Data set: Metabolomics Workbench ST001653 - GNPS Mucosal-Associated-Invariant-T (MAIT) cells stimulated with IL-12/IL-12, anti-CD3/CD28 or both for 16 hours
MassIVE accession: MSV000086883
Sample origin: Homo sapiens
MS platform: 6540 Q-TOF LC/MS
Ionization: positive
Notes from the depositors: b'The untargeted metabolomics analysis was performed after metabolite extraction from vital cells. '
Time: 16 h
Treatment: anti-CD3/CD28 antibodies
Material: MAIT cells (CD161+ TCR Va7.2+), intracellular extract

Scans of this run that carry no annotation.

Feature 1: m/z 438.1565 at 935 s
396.0767; 7
395.0766; 33
394.0798; 42
393.1577; 3
393.0782; 100
364.0487; 3
339.0151; 6
338.0193; 9
337.0164; 24
334.1121; 5
333.1164; 15
332.1165; 52
305.0823; 4
304.0853; 8
226.0764; 4
225.0744; 34
216.0853; 5
214.0888; 20
198.0403; 3
197.0434; 8
179.9948; 3
160.0208; 2
158.0270; 21
142.9942; 3
141.0005; 12
140.0162; 5
77.0385; 4
72.0806; 3

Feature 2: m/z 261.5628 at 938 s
239.9519; 65
225.9592; 54
225.0301; 69
217.0399; 40
214.2124; 32
213.9461; 49
212.9420; 47
211.9444; 50
178.0089; 66
176.0057; 84
175.0225; 37
174.9817; 56
169.0914; 31
159.9819; 33
148.9872; 51
147.9834; 64
141.0195; 40
140.9985; 40
140.0162; 87
133.9724; 46
132.9726; 67
130.0041; 36
128.0129; 51
100.9665; 42
100.9243; 31
97.9685; 100
92.0478; 73
77.0378; 32

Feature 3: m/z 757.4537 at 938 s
757.4520; 100
722.1724; 1
719.5089; 1
714.8640; 1
714.8249; 1
709.8593; 5
695.3763; 1
674.7972; 1
674.7241; 1
665.8734; 1
629.8047; 2
629.0406; 2
626.8770; 1
623.1703; 2
614.6541; 2
605.8033; 1
597.4999; 1
577.6665; 1
555.8290; 1
548.8271; 1
526.8474; 2
495.1481; 1
488.8738; 1
441.1065; 1
438.8743; 2
404.1436; 1
336.0805; 1
226.9490; 1

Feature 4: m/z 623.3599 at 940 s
623.3591; 100
621.2477; 1
592.3294; 1
592.2910; 1
591.3354; 9
556.3593; 1
499.8241; 1
486.7867; 2
414.8314; 1
401.8542; 1
391.2082; 1
371.8214; 2
352.8488; 1
350.8799; 4
260.1754; 1
244.9172; 1
226.9484; 3
225.1153; 1
200.9712; 1
198.0663; 1
161.7984; 1

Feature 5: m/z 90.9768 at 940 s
86.9796; 14
86.9407; 100

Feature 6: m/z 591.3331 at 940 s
591.3326; 100
560.9166; 5
547.2874; 1
535.5916; 1
493.2606; 2
481.5060; 1
465.0236; 1
463.4935; 1
448.0538; 3
446.8738; 1
419.2250; 1
396.8844; 1
390.8748; 1
385.0649; 1
379.9476; 3
378.8916; 2
374.0230; 2
371.0698; 1
346.0916; 2
339.1614; 2
334.0138; 1
323.2141; 1
318.8937; 2
316.1115; 1
315.0914; 2
245.1088; 3
136.0609; 5
80.9460; 1

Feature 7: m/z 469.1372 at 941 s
466.2325; 5
453.1209; 28
452.1304; 19
451.1289; 100
428.1406; 7
422.9870; 5
395.2657; 5
395.0620; 6
391.2206; 5
382.9685; 5
349.9026; 7
345.1550; 4
314.0146; 6
296.8678; 4
296.1315; 5
288.1593; 5
280.8300; 4
258.0530; 6
239.0948; 10
237.0728; 5
229.0016; 14
218.0721; 7
214.0867; 4
210.0800; 4
166.0564; 6
158.0271; 5
140.9960; 5
140.0145; 4

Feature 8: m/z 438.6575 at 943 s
397.0762; 3
396.0739; 8
395.0757; 33
394.0802; 41
393.0778; 100
339.0167; 4
338.0178; 5
337.0147; 22
333.1171; 16
332.1172; 40
226.0702; 4
225.0743; 17
215.0932; 2
214.0890; 16
198.0397; 3
197.0439; 10
179.9968; 4
159.0271; 2
158.0268; 20
141.0000; 14
140.0160; 5
92.0473; 3
90.9745; 2
77.0382; 4
72.0808; 2

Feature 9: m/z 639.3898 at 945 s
639.3890; 100
621.0492; 4
609.3071; 1
609.2770; 1
595.9565; 2
595.0392; 1
575.7780; 1
534.0697; 1
530.4576; 1
525.0479; 1
517.3801; 1
504.8775; 6
503.7520; 2
501.0928; 3
469.0814; 1
467.1436; 1
432.2288; 1
429.4197; 1
409.7203; 5
401.4571; 2
400.1011; 2
395.9839; 1
393.9085; 2
371.1455; 2
351.0019; 1
312.9846; 4
90.9330; 1

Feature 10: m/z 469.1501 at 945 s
453.1300; 20
452.1323; 35
451.1288; 100
427.0708; 5
423.1580; 4
419.0718; 7
409.2164; 5
397.0639; 4
385.8788; 4
360.1863; 4
300.9825; 4
289.0615; 5
288.9011; 5
259.0508; 4
258.0287; 13
240.0585; 5
238.0547; 5
237.0752; 6
233.0618; 8
225.9602; 8
216.0842; 4
201.9915; 4
196.0759; 7
160.0675; 4
158.9602; 4
141.0179; 4
140.0155; 4
109.0247; 4

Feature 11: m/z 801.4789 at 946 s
801.4794; 100
798.6653; 2
771.2612; 3
746.6926; 1
725.2232; 1
701.6009; 1
673.9756; 2
636.3736; 2
626.1454; 1
619.3753; 1
612.0189; 2
598.8698; 2
593.6035; 1
543.2114; 7
537.5487; 2
528.8969; 6
518.0550; 1
514.9901; 3
496.0149; 1
443.1970; 3
424.1404; 5
394.8851; 4
328.1975; 1
158.9636; 2
123.0953; 1
64.0285; 1

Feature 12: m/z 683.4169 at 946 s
683.4147; 100
667.6954; 1
638.9291; 1
614.1389; 3
596.9649; 1
570.2653; 3
566.6240; 2
564.0171; 3
557.0324; 1
549.3077; 2
548.0609; 2
530.0489; 2
514.0966; 2
490.7269; 2
482.0483; 2
480.8402; 2
478.9203; 4
447.9381; 3
441.0456; 5
431.0074; 2
427.7924; 2
414.0991; 5
385.1581; 1
346.8710; 5
344.8644; 2
152.0542; 2
87.0420; 8
72.0785; 5
